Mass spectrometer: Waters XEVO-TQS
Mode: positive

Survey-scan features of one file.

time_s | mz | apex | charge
95 | 227.815 | 1.7e7 | -
95 | 227.879 | 1.6e7 | -
95 | 227.751 | 1.6e7 | -
95 | 228.455 | 1.2e7 | -
95 | 110.883 | 8.4e6 | -
95 | 114.021 | 5.9e6 | -
95 | 209.245 | 5.7e6 | -
95 | 111.908 | 4.0e6 | -
95 | 112.036 | 4.0e6 | -
95 | 100.957 | 3.6e6 | -
95 | 220.515 | 3.3e6 | -
95 | 70.024 | 3.1e6 | -
95 | 87.380 | 3.1e6 | -
95 | 178.892 | 2.9e6 | -
95 | 132.849 | 2.8e6 | -
97 | 114.277 | 5.5e6 | -
97 | 113.957 | 4.8e6 | -
97 | 149.627 | 4.6e6 | -
97 | 112.868 | 4.4e6 | -
97 | 128.366 | 3.5e6 | -
97 | 87.508 | 2.9e6 | -
99 | 130.800 | 2.3e7 | -
99 | 130.992 | 2.1e7 | -
99 | 130.736 | 2.1e7 | -
99 | 130.928 | 1.9e7 | -
99 | 131.056 | 1.7e7 | -
99 | 283.267 | 1.3e7 | -
99 | 283.331 | 1.2e7 | -
99 | 283.075 | 1.2e7 | -
99 | 130.543 | 1.1e7 | -
99 | 283.011 | 1.1e7 | -
99 | 283.139 | 1.1e7 | -
99 | 282.947 | 1.1e7 | -
99 | 282.883 | 1.1e7 | -
99 | 282.819 | 1.0e7 | -
99 | 283.395 | 9.7e6 | -
99 | 282.755 | 8.1e6 | -
99 | 282.691 | 7.5e6 | -
99 | 113.701 | 6.2e6 | -
99 | 222.436 | 5.4e6 | -
